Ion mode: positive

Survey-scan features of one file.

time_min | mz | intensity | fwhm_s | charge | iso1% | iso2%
3.30 | 128.959 | 1.6e1 | 8 | - | - | -
3.32 | 281.066 | 1.4e1 | 12 | - | - | -
3.32 | 298.875 | 7.1e0 | 11 | - | - | -
3.32 | 330.854 | 6.1e0 | 6 | - | - | -
3.33 | 108.970 | 1.7e1 | 21 | - | - | -
3.42 | 952.098 | 2.8e1 | 4 | - | - | -
3.42 | 174.052 | 2.0e1 | 4 | - | - | -
3.42 | 480.187 | 1.2e1 | 6 | - | - | -
3.43 | 304.024 | 2.6e1 | 5 | - | - | -
3.43 | 479.019 | 2.4e1 | 8 | - | - | -
3.43 | 728.070 | 2.1e1 | 4 | - | - | -
3.43 | 668.078 | 2.0e1 | 4 | - | - | -
3.49 | 349.102 | 8.8e0 | 8 | - | - | -
3.50 | 223.075 | 1.3e1 | 16 | - | - | -
3.52 | 139.996 | 2.9e1 | 7 | - | - | -
3.52 | 382.861 | 1.2e1 | 15 | - | - | -
3.52 | 124.966 | 7.9e0 | 9 | - | - | -
3.55 | 1052.375 | 1.5e1 | 9 | - | - | -
3.55 | 113.946 | 6.8e0 | 9 | - | - | -
3.55 | 102.098 | 6.1e0 | 7 | - | - | -
3.57 | 457.146 | 3.3e1 | 5 | - | - | -
3.57 | 355.121 | 1.9e1 | 7 | - | - | -
3.57 | 202.139 | 1.3e1 | 5 | - | - | -
3.57 | 307.103 | 1.2e1 | 9 | - | - | -
3.57 | 678.218 | 1.2e1 | 8 | - | - | -
3.59 | 1051.349 | 2.2e1 | 9 | - | - | -
3.60 | 140.000 | 2.5e1 | 26 | - | - | -
3.62 | 274.045 | 1.3e1 | 7 | - | - | -
3.62 | 158.013 | 1.0e1 | 10 | - | - | -
3.62 | 116.966 | 9.1e0 | 9 | - | - | -
3.64 | 113.975 | 2.6e1 | 24 | - | - | -
3.64 | 100.967 | 1.7e1 | 11 | - | - | -
3.66 | 133.985 | 2.8e1 | 14 | - | - | -
3.66 | 380.866 | 1.4e1 | 8 | - | - | -
3.66 | 108.522 | 1.3e1 | 11 | - | - | -
3.66 | 1258.446 | 1.2e1 | 10 | - | - | -
3.67 | 125.973 | 2.1e1 | 34 | - | - | -
3.67 | 118.967 | 1.0e1 | 6 | - | - | -
3.69 | 102.513 | 8.1e0 | 14 | - | - | -
3.71 | 111.025 | 2.7e1 | 14 | - | - | -
3.71 | 114.976 | 1.8e1 | 8 | - | - | -
3.71 | 146.069 | 1.7e1 | 7 | - | - | -
3.74 | 140.963 | 3.2e1 | 27 | - | - | -
3.74 | 141.967 | 2.7e1 | 12 | - | - | -
3.74 | 975.307 | 1.8e1 | 10 | - | - | -
3.74 | 267.916 | 1.3e1 | 8 | - | - | -
3.74 | 112.965 | 1.1e1 | 21 | - | - | -
3.76 | 597.628 | 1.8e1 | 7 | - | - | -
3.76 | 420.601 | 1.4e1 | 4 | - | - | -
3.76 | 1141.343 | 1.2e1 | 6 | - | - | -
3.76 | 110.984 | 7.1e0 | 13 | - | - | -
3.77 | 877.214 | 2.1e1 | 8 | - | - | -
3.83 | 137.973 | 3.0e1 | 33 | - | - | -
3.83 | 135.980 | 1.7e1 | 23 | - | - | -
3.84 | 145.061 | 2.8e1 | 8 | - | - | -
3.84 | 799.202 | 2.2e1 | 4 | - | - | -
3.84 | 182.975 | 2.1e1 | 24 | - | - | -
3.89 | 100.963 | 1.4e1 | 7 | - | - | -
3.91 | 141.971 | 3.3e1 | 8 | - | - | -
3.91 | 133.986 | 2.9e1 | 11 | - | - | -
3.93 | 140.959 | 2.3e1 | 7 | - | - | -
3.93 | 128.961 | 1.7e1 | 24 | - | - | -
3.93 | 157.000 | 9.1e0 | 12 | - | - | -
3.94 | 117.940 | 8.0e0 | 9 | - | - | -
3.98 | 101.016 | 2.3e1 | 41 | - | - | -
3.98 | 447.112 | 1.0e1 | 9 | - | - | -
4.00 | 127.047 | 1.4e1 | 13 | - | - | -
4.00 | 124.969 | 7.1e0 | 11 | - | - | -
4.03 | 1260.421 | 2.8e1 | 6 | - | - | -
4.03 | 223.076 | 2.4e1 | 11 | - | - | -
4.03 | 187.938 | 1.2e1 | 23 | - | - | -
4.03 | 112.965 | 1.1e1 | 13 | - | - | -
4.05 | 356.146 | 1.2e1 | 7 | - | - | -
4.05 | 524.195 | 1.2e1 | 5 | - | - | -
4.06 | 184.936 | 8.1e0 | 6 | - | - | -
4.08 | 141.008 | 3.0e1 | 17 | - | - | -
4.08 | 109.976 | 1.2e1 | 14 | - | - | -
4.08 | 159.974 | 6.1e0 | 12 | - | - | -
4.10 | 149.943 | 1.0e1 | 11 | - | - | -
4.13 | 140.000 | 2.7e1 | 8 | - | - | -
4.15 | 141.001 | 3.2e1 | 10 | - | - | -
4.15 | 617.648 | 1.6e1 | 8 | - | - | -
4.15 | 119.969 | 1.4e1 | 9 | - | - | -
4.15 | 100.964 | 1.2e1 | 12 | - | - | -
4.17 | 163.052 | 1.7e1 | 6 | - | - | -
4.17 | 716.163 | 1.3e1 | 7 | - | - | -
4.17 | 187.935 | 9.1e0 | 6 | - | - | -
4.18 | 108.521 | 1.0e1 | 30 | - | - | -
4.22 | 480.198 | 2.1e1 | 5 | - | - | -
4.25 | 113.975 | 3.0e1 | 5 | - | - | -
4.25 | 135.983 | 1.8e1 | 12 | - | - | -
4.27 | 705.073 | 2.0e1 | 9 | - | - | -
4.30 | 723.088 | 2.5e1 | 8 | - | - | -
4.30 | 695.146 | 2.4e1 | 8 | - | - | -
4.32 | 129.064 | 2.4e1 | 6 | - | - | -
4.34 | 297.100 | 1.6e1 | 8 | - | - | -
4.35 | 158.011 | 1.4e1 | 11 | - | - | -
4.35 | 110.985 | 1.1e1 | 10 | - | - | -
4.37 | 281.075 | 1.4e1 | 13 | - | - | -
4.39 | 141.007 | 3.1e1 | 9 | - | - | -
4.40 | 187.937 | 1.4e1 | 7 | - | - | -
4.40 | 109.973 | 1.0e1 | 10 | - | - | -
4.40 | 156.976 | 7.4e0 | 9 | - | - | -
4.42 | 176.977 | 1.0e1 | 8 | - | - | -
4.44 | 976.305 | 3.1e1 | 6 | - | - | -
4.44 | 130.077 | 1.7e1 | 5 | - | - | -
4.44 | 112.024 | 1.6e1 | 6 | - | - | -
4.44 | 207.073 | 1.5e1 | 13 | - | - | -
4.44 | 1096.395 | 1.1e1 | 6 | - | - | -
4.44 | 153.972 | 9.8e0 | 10 | - | - | -
4.44 | 181.939 | 6.1e0 | 8 | - | - | -
4.45 | 113.971 | 3.3e1 | 19 | - | - | -
4.45 | 154.978 | 2.7e1 | 9 | - | - | -
4.45 | 108.970 | 1.7e1 | 29 | - | - | -
4.47 | 182.975 | 2.5e1 | 35 | - | - | -
4.47 | 119.967 | 1.4e1 | 14 | - | - | -
4.47 | 124.967 | 1.3e1 | 9 | - | - | -
4.49 | 100.970 | 1.7e1 | 24 | - | - | -
4.49 | 135.981 | 1.7e1 | 13 | - | - | -
4.49 | 112.965 | 1.3e1 | 7 | - | - | -
4.49 | 459.050 | 4.1e0 | 7 | - | - | -
4.51 | 133.985 | 2.9e1 | 44 | - | - | -
4.51 | 157.006 | 9.1e0 | 9 | - | - | -
4.57 | 596.194 | 1.9e1 | 8 | - | - | -
4.62 | 129.064 | 3.2e1 | 7 | - | - | -
4.62 | 923.216 | 2.8e1 | 6 | - | - | -
4.64 | 708.114 | 2.2e1 | 5 | - | - | -
4.64 | 172.144 | 1.3e1 | 10 | - | - | -
4.66 | 194.131 | 2.9e1 | 4 | - | - | -
4.66 | 112.961 | 1.1e1 | 8 | - | - | -
4.68 | 158.013 | 1.2e1 | 16 | - | - | -
4.69 | 154.976 | 3.3e1 | 16 | - | - | -
4.69 | 142.998 | 1.8e1 | 7 | - | - | -
4.69 | 516.104 | 1.4e1 | 5 | - | - | -
4.71 | 595.185 | 2.7e1 | 7 | - | - | -
4.71 | 130.976 | 2.0e1 | 8 | - | - | -
4.71 | 1005.320 | 1.7e1 | 5 | - | - | -
4.71 | 108.970 | 1.7e1 | 11 | - | - | -
4.71 | 179.004 | 1.6e1 | 8 | - | - | -
4.71 | 453.259 | 1.3e1 | 9 | - | - | -
4.71 | 145.062 | 1.1e1 | 6 | - | - | -
4.73 | 1344.439 | 1.8e1 | 6 | - | - | -
4.73 | 313.930 | 1.0e1 | 10 | - | - | -
4.73 | 117.940 | 1.0e1 | 7 | - | - | -
4.76 | 125.975 | 2.4e1 | 17 | - | - | -
4.76 | 119.967 | 1.5e1 | 6 | - | - | -
4.78 | 139.998 | 2.7e1 | 37 | - | - | -
4.78 | 176.978 | 9.1e0 | 7 | - | - | -
4.78 | 103.974 | 6.1e0 | 5 | - | - | -
4.81 | 109.977 | 8.1e0 | 6 | - | - | -
4.81 | 146.966 | 5.9e0 | 5 | - | - | -
4.83 | 179.084 | 2.0e1 | 6 | - | - | -
4.83 | 125.971 | 1.8e1 | 7 | - | - | -
4.85 | 101.016 | 2.6e1 | 12 | - | - | -
4.85 | 135.982 | 2.1e1 | 11 | - | - | -
4.86 | 128.961 | 2.0e1 | 7 | - | - | -
4.91 | 912.227 | 2.1e1 | 7 | - | - | -
4.93 | 1389.346 | 3.1e1 | 3 | - | - | -
4.95 | 297.098 | 2.1e1 | 15 | - | - | -
4.95 | 772.159 | 1.8e1 | 6 | - | - | -
4.98 | 707.153 | 2.6e1 | 6 | - | - | -
5.02 | 1207.129 | 3.0e1 | 10 | - | - | -
5.02 | 775.115 | 2.7e1 | 8 | - | - | -
5.05 | 539.276 | 2.5e1 | 8 | - | - | -
5.08 | 1058.202 | 1.8e1 | 7 | - | - | -
5.10 | 100.966 | 1.8e1 | 6 | - | - | -
5.12 | 130.978 | 1.8e1 | 10 | - | - | -
5.12 | 143.001 | 1.7e1 | 6 | - | - | -
5.12 | 135.983 | 1.4e1 | 9 | - | - | -
5.12 | 108.523 | 7.1e0 | 11 | - | - | -
5.14 | 119.965 | 1.2e1 | 10 | - | - | -
5.17 | 539.266 | 2.9e1 | 10 | - | - | -
5.19 | 394.069 | 1.9e1 | 11 | - | - | -
5.19 | 128.960 | 1.9e1 | 8 | - | - | -
5.24 | 135.978 | 1.3e1 | 7 | - | - | -
5.24 | 126.976 | 1.3e1 | 5 | - | - | -
5.24 | 185.939 | 1.2e1 | 7 | - | - | -
5.24 | 304.882 | 9.2e0 | 12 | - | - | -
5.25 | 182.972 | 1.6e1 | 10 | - | - | -
5.25 | 112.965 | 1.3e1 | 9 | - | - | -
5.27 | 154.976 | 2.7e1 | 17 | - | - | -
5.27 | 158.014 | 1.5e1 | 12 | - | - | -
5.27 | 118.967 | 7.8e0 | 10 | - | - | -
5.29 | 123.053 | 2.5e1 | 4 | - | - | -
5.31 | 503.206 | 1.3e1 | 8 | - | - | -
5.31 | 158.009 | 1.0e1 | 14 | - | - | -
5.32 | 325.078 | 1.6e1 | 10 | - | - | -
5.34 | 316.972 | 1.3e1 | 5 | - | - | -
5.34 | 171.159 | 7.1e0 | 13 | - | - | -
5.36 | 339.093 | 2.5e1 | 7 | - | - | -
5.36 | 231.067 | 1.6e1 | 10 | - | - | -
5.36 | 179.087 | 1.3e1 | 8 | - | - | -
5.37 | 112.024 | 1.4e1 | 11 | - | - | -
5.39 | 127.048 | 1.6e1 | 10 | - | - | -
5.39 | 223.078 | 1.1e1 | 5 | - | - | -
5.41 | 139.999 | 3.0e1 | 22 | - | - | -
5.41 | 110.985 | 1.4e1 | 16 | - | - | -
5.41 | 112.961 | 1.0e1 | 9 | - | - | -
5.42 | 137.973 | 3.2e1 | 19 | - | - | -
5.44 | 119.966 | 1.7e1 | 9 | - | - | -
